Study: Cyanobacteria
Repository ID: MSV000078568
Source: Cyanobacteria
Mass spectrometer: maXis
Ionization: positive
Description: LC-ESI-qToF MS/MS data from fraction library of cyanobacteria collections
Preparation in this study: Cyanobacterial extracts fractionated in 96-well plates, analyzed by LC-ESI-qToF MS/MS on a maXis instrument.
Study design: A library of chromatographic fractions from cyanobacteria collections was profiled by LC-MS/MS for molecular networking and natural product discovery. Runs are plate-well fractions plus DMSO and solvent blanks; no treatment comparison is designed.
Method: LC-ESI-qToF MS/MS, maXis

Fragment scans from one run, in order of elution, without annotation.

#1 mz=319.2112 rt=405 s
m/z	Relative intensity
95.0860	58
103.0542	63
110.1053	62
145.1055	59
172.0681	75
179.1842	79
186.0695	79
191.1069	67
202.0957	71
205.0491	68
209.1190	62
209.1651	67
211.0287	62
227.1016	60
235.1378	73
238.1721	63
250.9229	70
259.0941	70
263.2499	63
265.1424	63
271.1949	60
276.1998	63
280.1001	63
288.1468	71
294.0126	64
301.2212	100
301.9767	60
317.2141	90

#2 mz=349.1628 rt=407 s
m/z	Relative intensity
96.9111	76
109.8609	68
162.9725	70
189.1744	70
193.0900	78
193.1536	90
195.0642	67
207.1431	75
209.1129	75
215.1102	83
229.9565	70
235.1314	100
247.1596	73
257.1968	86
260.1938	70
264.9151	81
295.1771	78
299.2018	78
302.1872	67
302.8900	84
305.2152	95
317.1876	67
327.9541	76
329.1771	83
346.6792	70
347.1575	68
347.2228	78
347.2568	70

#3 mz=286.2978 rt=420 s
m/z	Relative intensity
91.9027	12
94.9596	15
105.0742	12
109.0986	10
110.9126	13
123.0852	11
145.1003	10
160.1364	11
168.1117	11
174.8699	10
183.1457	12
190.1692	11
191.1669	11
199.1042	15
220.9387	12
243.2279	10
245.1016	12
248.0550	11
252.9155	10
263.1296	15
268.3011	29
269.9402	12
273.9346	11
276.1362	15
279.2306	11
284.2913	23
284.3303	100

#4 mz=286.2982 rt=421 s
m/z	Relative intensity
109.0986	18
139.0722	15
143.8372	15
146.9089	14
150.1227	23
162.0539	21
183.1431	16
201.1259	19
202.8429	18
203.9613	24
207.1344	22
215.0312	14
225.1287	21
226.0285	20
226.1362	21
229.1151	15
233.0422	14
240.2432	15
242.2000	16
244.1584	18
253.1056	14
259.9079	17
266.1174	14
268.3159	19
271.9125	21
284.1244	17
284.2919	71
284.3316	100

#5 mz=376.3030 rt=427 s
m/z	Relative intensity
94.8667	84
109.0260	69
111.1204	70
116.0606	79
121.0622	75
151.1146	76
179.1440	66
218.7482	76
237.9261	90
239.0665	63
242.8853	67
246.8750	66
249.0784	73
259.1611	84
267.1877	67
280.1198	67
288.9019	64
288.9289	64
309.8855	100
315.1986	66
318.1632	84
324.1590	69
336.2383	70
337.2061	76
343.1493	81
363.1161	64
370.1244	69
370.8063	81

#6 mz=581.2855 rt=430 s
m/z	Relative intensity
151.1512	26
164.9271	27
193.0926	25
197.1349	27
199.1493	24
223.9924	36
225.1501	27
235.1251	26
257.1813	24
274.0764	31
283.1021	35
317.1342	26
337.1437	28
422.2440	35
430.4246	24
451.2762	25
460.5106	30
469.2649	27
483.2595	27
484.7132	27
493.2603	29
507.1483	25
534.8720	26
553.2726	64
560.3331	28
561.3323	25
578.2500	26
579.3848	100

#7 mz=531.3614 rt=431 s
m/z	Relative intensity
98.9754	73
105.0335	77
148.1347	55
188.9829	88
224.2011	86
226.2442	55
228.9827	74
256.8975	100
263.1623	73
289.1556	67
333.1251	62
338.0326	55
344.9398	89
351.2040	79
391.2478	55
392.3982	92
401.1598	55
402.6880	59
410.8084	55
411.2805	67
431.8631	56
467.3185	76
468.1665	77
495.3183	79
513.3079	64
528.0999	70
529.3105	97
529.8303	55

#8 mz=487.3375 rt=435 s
m/z	Relative intensity
137.0582	81
169.8421	80
176.0373	66
188.0557	73
199.0279	70
252.0704	85
271.2196	83
284.2141	68
289.2153	73
290.9204	68
305.1653	80
316.8603	71
365.1351	63
373.2309	63
384.1490	66
421.2437	88
422.2697	78
424.7395	100
436.8888	70
438.2711	73
439.2592	68
439.7682	83
449.1251	64
449.1598	86
451.0685	75
454.2901	63
465.8892	63
467.1660	93

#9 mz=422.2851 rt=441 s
m/z	Relative intensity
107.0831	80
139.0441	72
163.1452	87
166.0639	72
173.0403	80
198.0769	92
221.1093	87
233.7903	90
282.7707	72
288.9216	90
292.1652	80
299.2773	80
300.7045	100
311.1548	90
324.1479	80
336.2781	90
338.2921	72
347.2597	72
349.1292	75
350.3389	80
369.1903	75
369.7757	80
383.2497	80
389.7214	77
390.1891	74
390.2722	84
395.9424	79
420.2765	90

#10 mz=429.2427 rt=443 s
m/z	Relative intensity
164.1511	69
189.0178	58
189.1307	72
211.1643	64
217.9982	70
223.1414	60
228.1522	61
241.1482	58
273.1877	61
285.1623	66
290.1142	58
292.9245	57
322.9954	76
329.2602	64
338.0509	76
348.9956	75
360.0430	60
371.2548	57
375.1960	78
385.2684	61
395.2578	54
397.3221	73
399.2008	58
405.1921	70
407.1697	57
413.2607	100
414.3377	54
427.2389	67

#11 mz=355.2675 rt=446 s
m/z	Relative intensity
135.0574	35
161.0925	37
171.1186	35
179.1997	33
200.0744	43
208.9055	39
220.9361	35
235.1067	39
254.1198	38
263.2202	35
288.9211	55
289.1722	32
289.2534	33
313.2155	35
313.2817	34
316.0894	34
319.2288	32
323.2061	47
331.3000	34
332.7034	42
334.1935	34
334.7432	32
335.9897	35
336.2342	33
337.1755	37
352.3721	38
353.2194	100
353.3078	74

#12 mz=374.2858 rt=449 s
m/z	Relative intensity
109.0986	29
145.0979	28
162.9666	29
211.1988	30
218.8451	40
219.0159	31
220.1662	32
229.1421	29
235.2074	41
241.2036	30
251.1808	29
265.1061	37
273.1832	100
277.1890	28
282.7505	29
290.1207	27
290.9586	34
303.1842	32
326.1685	29
335.1513	30
335.2568	31
336.1576	30
348.9990	32
349.9887	32
350.1600	31
372.1600	35
372.2829	35
372.3496	29

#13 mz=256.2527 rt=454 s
m/z	Relative intensity
111.0827	70
119.9959	82
125.0986	72
129.0721	82
133.1055	64
135.1201	64
163.1124	66
171.0408	67
177.1278	75
183.8767	100
185.1318	66
187.2005	69
193.9013	64
198.0864	62
203.1551	75
214.0928	77
218.0835	93
218.9279	77
220.1753	61
222.0784	82
223.0256	62
224.0791	62
226.9424	64
232.9271	80
234.0950	70
237.1041	67
241.2061	75
246.1470	79

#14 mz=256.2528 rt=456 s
m/z	Relative intensity
59.9158	67
62.0655	75
96.0198	75
102.0905	82
126.1002	57
133.0999	66
135.1158	51
159.1199	92
173.1296	72
176.0012	77
179.9736	100
183.0977	74
189.1613	69
200.1508	74
214.1224	95
214.9208	62
214.9821	59
216.0164	79
222.9841	62
226.1367	85
232.0289	67
240.9322	72
245.1739	72
250.9417	80
254.1679	72
254.2473	62
254.2949	61

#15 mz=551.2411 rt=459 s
m/z	Relative intensity
151.0778	35
165.0601	34
173.0639	31
173.1241	36
188.0591	32
221.1005	36
262.1815	36
269.1072	32
297.0092	32
310.8811	34
329.2095	33
356.0783	33
358.0779	31
398.2071	31
441.2486	37
463.2133	39
469.7178	39
471.2634	37
494.3794	31
504.8249	32
520.3300	31
523.2740	38
532.6650	31
533.2597	54
534.2664	36
549.2508	69
549.3370	58
549.3763	100

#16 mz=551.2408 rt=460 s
m/z	Relative intensity
190.0455	48
226.9466	49
230.1159	52
235.1253	67
245.0919	53
265.2094	63
270.1538	64
301.1597	50
305.1484	50
348.6750	51
408.0004	56
441.2351	57
450.2442	72
461.2586	81
464.7650	50
472.2566	51
482.3096	54
498.7336	61
503.8895	50
523.2590	49
527.2435	51
529.5906	58
531.5206	55
533.2568	100
548.2682	82
548.3621	57
548.7973	50
549.3745	58

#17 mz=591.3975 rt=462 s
m/z	Relative intensity
145.0572	5
181.1071	5
230.9262	5
261.1479	5
308.1568	5
313.1275	5
340.2094	5
368.2195	5
377.9942	5
381.7432	5
394.3755	6
411.3638	100
412.3653	47
413.1754	5
413.3638	8
414.6766	5
419.3029	5
419.6779	5
429.3737	16
447.8620	6
459.2386	6
480.3847	5
507.2693	5
548.7983	5
584.9362	6
588.3865	8
589.3248	5
589.3953	17

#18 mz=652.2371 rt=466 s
m/z	Relative intensity
99.9717	64
111.0467	64
153.0533	65
177.1193	59
187.0747	69
229.0695	56
232.1403	58
246.1245	56
252.1372	63
293.1760	56
311.1965	58
325.2844	64
341.1751	62
351.0204	56
353.2651	56
356.1440	68
438.0886	64
452.0749	57
459.1313	56
518.8183	67
559.7811	61
580.2562	59
633.3059	61
641.3655	64
649.4384	75
650.2725	57
650.3904	62
650.4628	100

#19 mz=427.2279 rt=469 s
m/z	Relative intensity
126.9012	6
145.0499	6
149.0247	7
180.1066	6
199.0339	6
233.1970	6
237.2017	8
273.1917	10
287.2393	6
288.9199	13
301.1408	10
306.1593	100
307.1630	13
313.1695	6
315.1156	11
324.1297	6
327.8779	6
359.2723	7
363.2406	6
374.1628	7
407.2240	6
408.3626	8
411.3664	6
411.7643	7
424.1664	6
424.3386	10
425.2488	7
425.3929	9

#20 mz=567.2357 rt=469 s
m/z	Relative intensity
120.9569	43
165.1314	42
184.8952	47
188.0514	81
230.1343	48
235.1360	53
253.1053	45
262.0587	45
263.1295	43
266.1439	44
289.1111	56
309.8429	50
327.1575	54
327.1935	59
393.7470	54
421.2101	48
422.2093	54
435.1817	43
465.2444	46
475.1551	44
476.2284	90
494.2725	60
523.2682	100
538.2588	58
539.2552	54
543.0963	45
558.8353	46
565.3282	67

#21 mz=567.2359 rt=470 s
m/z	Relative intensity
95.1226	36
187.0885	39
188.0538	42
200.9931	33
388.1894	33
392.9695	34
397.6549	33
423.2612	34
429.2359	37
430.9143	35
436.2174	50
445.3718	39
450.2346	40
452.2065	40
465.2306	75
465.3192	40
477.2673	36
479.2258	34
494.7552	33
495.2783	59
510.2205	45
521.2598	100
523.2704	75
524.2818	52
529.2158	37
538.2580	36
549.2462	100
565.3662	36

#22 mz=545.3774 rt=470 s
m/z	Relative intensity
172.0885	88
229.9170	67
241.0644	74
250.9379	76
265.1708	76
272.0141	84
278.8948	76
287.2023	74
296.0596	67
316.9214	83
363.0777	69
431.2464	69
439.2520	74
442.6750	69
445.2599	69
447.2260	67
447.7144	78
447.7481	100
468.1744	78
471.3062	69
478.0187	69
479.3120	81
487.3281	81
496.8514	69
499.7971	93
500.8879	72
525.2654	78
543.2008	91

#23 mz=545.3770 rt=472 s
m/z	Relative intensity
105.1028	90
123.9523	68
147.0778	71
209.1329	64
219.0984	87
230.1254	72
237.1038	70
249.1001	80
280.0828	78
283.0050	70
334.2737	65
339.2592	67
351.0880	78
359.2689	71
360.8815	77
396.3583	70
403.7108	70
411.9384	74
432.8642	67
439.2272	75
443.3288	65
467.2773	67
509.1807	71
531.2555	65
533.1656	81
540.6367	74
542.3728	67
543.3615	100

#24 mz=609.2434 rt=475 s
m/z	Relative intensity
118.0740	32
235.1389	34
306.1617	31
396.3109	32
422.2519	62
439.3943	31
446.8772	41
459.2192	43
461.2296	41
477.2285	48
485.2297	50
497.9350	37
513.2277	34
515.2427	36
531.2365	56
532.2388	31
548.7986	32
549.2612	67
550.2527	76
559.2394	43
560.0789	33
560.2390	32
576.3900	35
577.2421	74
591.2577	97
592.2637	33
599.8030	37
607.4207	100

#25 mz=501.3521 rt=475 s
m/z	Relative intensity
133.0641	65
135.0852	77
158.9600	78
204.1490	75
205.1256	80
213.8975	73
226.9516	82
242.0360	82
277.1726	92
279.9564	100
285.1185	83
288.9186	88
306.3602	67
336.2198	77
351.1292	67
376.8786	78
380.1313	87
382.2530	98
389.1521	82
389.2502	88
398.0364	73
398.7038	83
439.2733	67
462.0924	75
481.2665	68
483.3209	68
491.2821	80
497.7929	70

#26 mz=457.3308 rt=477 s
m/z	Relative intensity
151.1069	70
173.1343	73
193.0509	89
202.9929	68
206.0985	68
207.1771	64
225.1254	68
229.1389	100
232.8900	91
251.2499	86
257.2639	68
261.1444	80
311.2036	77
313.2680	87
337.2555	71
341.2349	79
344.0893	71
365.2461	70
374.2628	77
385.3287	70
396.3657	87
414.2558	73
417.2508	75
427.7400	96
441.3273	82
453.2098	79
454.3418	68
455.7642	79

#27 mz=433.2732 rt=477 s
m/z	Relative intensity
131.1766	27
133.0850	31
143.0672	27
159.9325	31
180.0853	31
199.1548	27
217.1963	33
226.9532	100
227.9505	27
247.1781	26
249.0780	28
251.0861	31
282.0982	30
283.1455	26
303.1217	26
310.2004	33
333.2444	30
347.2147	26
365.1437	30
367.1831	32
371.0740	27
413.3487	31
415.2816	81
417.3373	31
430.2663	91
430.4049	29
431.2172	27
431.3690	27

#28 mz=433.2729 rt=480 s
m/z	Relative intensity
125.1366	4
181.0140	4
226.9536	6
243.0657	3
306.1729	3
308.1561	3
315.2382	3
323.2144	4
327.1948	4
333.2332	4
334.2674	4
343.2607	3
370.8799	3
371.2710	4
372.1612	4
379.7443	3
387.2522	100
388.2578	28
389.2580	9
391.1660	3
392.2216	3
397.3349	3
405.7621	3
412.3147	4
415.2789	3
421.2342	3
431.2679	4
431.3217	3

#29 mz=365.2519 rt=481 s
m/z	Relative intensity
138.0675	38
152.0854	47
153.0688	40
156.0330	51
161.1284	40
165.0880	83
166.0593	35
179.0990	36
182.1646	43
207.1408	41
222.1233	43
231.9959	42
238.1416	45
240.1206	40
267.1525	37
291.2380	56
295.2017	43
299.2001	59
300.1224	41
303.2614	39
306.2600	42
311.1453	52
323.2537	37
326.1696	40
327.2272	38
347.2583	100
348.2659	43
363.2155	39

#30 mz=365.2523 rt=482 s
m/z	Relative intensity
136.0513	55
136.0885	53
147.1210	48
152.0552	55
162.9137	49
165.0904	59
175.1092	51
180.1038	71
210.0921	51
226.8278	56
235.1353	52
253.1241	77
273.0981	52
275.1610	95
285.0674	51
289.1751	65
293.1657	57
295.1524	59
299.0840	59
320.1535	66
326.2147	51
327.2268	63
333.1460	63
338.1451	50
342.9014	58
347.2578	100
362.1941	56
363.2527	87

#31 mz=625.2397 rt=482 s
m/z	Relative intensity
266.1534	35
270.1296	33
283.1418	39
393.1940	33
427.2995	35
430.9112	35
451.2029	100
458.3298	35
465.2343	53
466.2307	47
492.2175	51
493.2626	65
497.8273	35
521.2507	56
522.2588	67
523.2750	54
524.2467	47
537.2424	37
538.2566	86
539.2556	56
548.2601	38
565.2330	37
566.2459	73
580.7932	37
584.2855	35
591.9746	38
623.0596	38
623.4124	37

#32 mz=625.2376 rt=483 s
m/z	Relative intensity
328.0875	19
349.2670	23
355.1766	22
421.2461	21
424.8971	22
451.2126	59
452.2168	39
465.2206	44
466.2360	44
491.2044	19
493.2552	39
494.2539	32
500.2200	24
503.2426	42
505.2116	27
507.9377	21
521.2540	28
522.2540	21
523.2286	21
537.2528	42
538.2538	100
539.2646	43
548.2397	32
565.2486	65
566.2466	28
581.2697	22
583.2770	19
622.0446	21

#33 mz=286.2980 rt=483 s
m/z	Relative intensity
113.0632	57
163.0335	46
180.0882	34
220.9299	68
235.1069	37
241.2409	47
243.2283	38
244.0063	45
246.9531	45
248.2403	51
262.9169	43
269.2738	41
284.2891	100

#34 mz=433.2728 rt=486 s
m/z	Relative intensity
111.1138	6
135.0491	5
190.1361	7
226.9472	11
267.2814	7
281.1439	6
281.6902	5
282.9075	5
297.1699	5
303.2307	5
304.2228	6
315.2756	6
317.0486	6
321.1444	6
325.1695	8
325.2844	5
350.2675	6
373.2286	5
387.2507	100
388.2560	24
389.2601	12
390.3458	5
402.2558	5
412.2092	6
413.3026	5
425.7746	5
430.3521	6
431.3064	5

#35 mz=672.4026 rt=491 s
m/z	Relative intensity
231.0659	5
235.2019	5
239.1406	5
267.7414	6
339.0767	5
345.2354	7
347.1768	5
347.2524	9
347.8555	5
349.1820	5
349.2709	100
349.4164	5
350.2720	13
356.9081	6
379.2321	5
390.2450	6
408.3196	6
447.1346	5
491.0668	5
524.3384	5
526.7567	5
593.4111	5
596.5425	5
639.0965	5
654.2855	5
669.4401	6
670.4547	5
670.8021	6

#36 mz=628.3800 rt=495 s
m/z	Relative intensity
224.0609	43
271.0665	40
294.1770	70
295.1804	46
299.1933	100
311.1837	47
312.8811	46
329.1987	43
349.2744	42
380.1778	42
392.2048	47
398.6560	50
419.3397	46
509.1584	46
511.2563	42
536.2401	45
537.2281	49
547.3893	58
548.4083	56
556.2042	42
608.2751	47
623.8958	45
625.2724	61
625.3283	70
625.9162	42
625.9556	91
626.3026	85
626.4234	69

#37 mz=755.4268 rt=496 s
m/z	Relative intensity
215.9926	10
235.2259	8
251.1589	11
263.1598	47
264.1678	9
273.0314	24
279.1510	9
289.2299	7
309.1989	7
350.2719	8
360.2543	7
365.2656	100
366.2675	36
383.7136	8
399.4353	8
409.2621	9
413.1854	28
414.1975	11
415.3185	9
429.2600	15
438.1643	9
499.3082	9
537.2546	8
626.9171	8
712.3982	9
713.3932	11
721.5213	8
753.4526	8

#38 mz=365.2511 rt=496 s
m/z	Relative intensity
110.0349	4
123.0410	4
148.0860	4
149.0937	13
151.0703	5
167.1031	4
179.0994	3
193.1174	13
222.1594	16
223.1659	3
235.1299	4
237.1447	4
251.1632	7
262.1533	3
263.1619	100
264.1653	9
265.1694	5
266.1797	3
277.1765	6
299.1920	4
304.9923	3
305.8654	3
307.2942	3
323.1798	3
329.2055	3
347.2567	9
348.2612	4
355.3859	3

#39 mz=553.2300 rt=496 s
m/z	Relative intensity
149.1341	60
168.9307	67
181.0561	96
181.9598	70
201.0383	83
217.0878	76
218.1154	79
226.9539	67
239.0322	69
261.1317	81
285.1185	61
295.2758	59
299.1951	73
339.6514	77
406.2418	70
418.8870	61
419.1821	100
429.7638	77
434.3808	60
440.2119	77
447.2217	61
476.2553	69
482.3494	60
493.3261	64
534.3469	61
541.3307	64
551.2784	61
551.3707	76

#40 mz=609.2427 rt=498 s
m/z	Relative intensity
396.8253	8
409.4006	8
433.0457	8
475.2116	8
477.2286	11
478.2389	13
486.2021	8
495.3081	9
503.2358	14
507.1922	8
517.3231	8
521.2456	8
524.2315	12
531.2306	14
535.2283	13
541.2158	9
549.2477	9
550.2548	23
551.2670	17
559.2352	15
560.2266	8
578.2346	10
583.7516	8
591.2552	17
606.3920	100
606.8940	95
607.2585	8
607.3946	45

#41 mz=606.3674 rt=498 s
m/z	Relative intensity
153.1542	18
241.1166	19
262.0585	18
285.1682	18
309.1353	19
327.1644	19
450.6793	19
478.2574	19
481.7808	26
485.2395	20
499.2182	19
503.2566	19
515.2302	26
525.2984	20
531.2416	57
549.2464	36
550.2523	25
551.8696	25
558.7971	19
559.2308	40
566.3030	20
577.2337	20
591.2590	100
592.2634	28
603.3735	23
603.9179	19
604.2936	21
604.4150	43

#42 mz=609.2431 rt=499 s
m/z	Relative intensity
379.3092	23
429.3707	25
439.3694	21
445.2842	22
453.1939	21
477.2129	23
477.2737	30
485.2387	22
487.2172	26
495.2682	21
498.9706	24
500.2215	25
504.2444	30
519.2485	38
521.2573	26
531.2350	48
532.2410	24
549.2490	25
550.2551	35
559.2271	50
560.2380	31
591.2665	25
592.2662	31
606.3918	97
606.4453	52
606.8998	100
607.3265	28
607.3938	64

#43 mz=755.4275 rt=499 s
m/z	Relative intensity
109.0634	6
143.0126	5
177.1224	12
194.1238	7
195.1420	5
246.2343	5
261.0292	5
263.1674	10
273.0328	14
297.1501	5
297.2152	5
347.2595	7
348.2547	6
365.2672	100
366.2671	20
367.2829	7
403.2993	5
413.1839	32
414.1963	9
429.2719	6
467.2927	5
468.4163	5
539.3098	5
550.8289	5
566.2571	5
578.5281	5
583.3397	5
658.2618	5

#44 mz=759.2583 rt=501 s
m/z	Relative intensity
91.0576	6
264.1611	10
337.2502	6
348.2638	8
365.2688	100
366.2723	56
366.3203	6
367.2728	22
369.2614	10
369.3030	6
371.1975	10
371.2574	6
372.2605	13
401.1640	7
406.1345	8
413.1855	38
413.2586	10
414.1935	14
415.1919	9
427.2488	21
429.2597	8
471.0782	6
578.2652	6
584.8745	7
599.0142	7
605.6672	9
653.4556	6
688.3384	7

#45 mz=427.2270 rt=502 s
m/z	Relative intensity
167.0992	35
171.8589	40
187.0614	42
226.9511	76
228.0829	38
229.0732	40
256.1132	59
274.0732	37
275.0724	38
277.1196	81
281.1798	37
287.1081	52
292.1278	35
303.1126	58
309.2129	39
311.2427	44
315.2337	35
334.1136	40
347.2527	36
353.2657	35
381.2807	37
382.2374	37
398.9024	35
409.2229	100
415.1494	42
415.6524	67
416.1585	37
424.4006	36

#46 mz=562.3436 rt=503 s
m/z	Relative intensity
123.0875	42
158.9650	42
164.1175	41
188.0536	48
188.1028	50
214.9204	42
220.9259	50
226.1692	50
235.1329	77
237.0977	50
282.1786	55
288.2390	51
288.9292	50
312.0825	44
351.2523	41
366.3049	43
394.2452	48
418.8874	47
424.8969	43
443.1403	47
448.1318	44
514.2640	46
518.2209	43
521.3201	57
528.8224	43
545.7999	44
559.3774	100
560.3897	67

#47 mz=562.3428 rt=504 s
m/z	Relative intensity
137.0215	40
144.0786	46
205.1999	36
235.0948	42
236.1336	46
236.2033	36
281.0466	46
281.0700	44
288.9237	36
311.3026	36
353.0229	37
389.2269	37
408.1142	36
420.1719	42
430.7265	41
433.7430	46
437.2112	37
488.0145	41
491.0972	47
513.6959	42
545.1588	46
550.6469	44
551.8806	100
559.4228	80
559.8956	40
560.3661	50
560.3846	61
560.3976	62

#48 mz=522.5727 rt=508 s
m/z	Relative intensity
122.0976	48
143.1026	59
178.0687	49
195.1108	55
207.1052	55
207.1367	49
209.1842	48
217.0932	53
224.0990	45
249.1497	53
253.1746	54
255.1005	48
270.3234	60
284.0365	48
293.2950	46
294.0829	51
346.6892	55
381.2252	62
407.1482	66
423.2849	51
443.2522	45
453.3448	53
459.2383	100
488.7648	72
491.3159	74
519.3498	52
519.8065	48
520.3920	46

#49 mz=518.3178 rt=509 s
m/z	Relative intensity
76.9154	22
133.0824	26
191.0183	29
215.1800	23
252.8744	22
268.0143	24
290.2596	31
305.1801	23
309.8816	22
331.8508	23
389.2970	34
429.0751	22
437.3020	24
443.2909	25
461.4205	31
467.3265	23
482.3278	27
488.7492	24
496.2527	29
501.0929	25
501.2800	31
507.3439	39
508.8393	25
515.3767	38
515.8127	24
516.3494	100
516.3618	39
516.3932	94

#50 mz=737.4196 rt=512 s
m/z	Relative intensity
134.0923	7
219.0719	10
243.9314	7
246.1654	9
295.1460	8
326.6539	7
340.2864	8
343.2516	9
347.2545	100
348.2610	13
348.3200	8
358.1417	7
363.1878	7
367.2523	15
369.1711	7
371.7991	7
378.8089	7
405.2998	7
410.7475	8
414.2927	8
424.3594	8
427.2759	15
461.2496	7
465.2249	8
562.3701	7
639.4321	7
654.4113	9
695.5554	8

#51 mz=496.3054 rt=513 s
m/z	Relative intensity
115.8931	8
221.1415	11
279.8792	10
330.2534	9
335.7887	10
340.7341	10
354.2534	9
366.7767	9
367.2553	11
404.2022	10
413.2678	14
414.0653	9
414.2538	18
416.0359	9
438.7136	10
443.3281	8
453.0614	8
457.2762	9
457.4397	11
464.2718	9
467.2313	10
470.2131	9
485.3392	29
485.8436	9
493.2993	8
493.3702	8
493.8274	9
494.5603	100
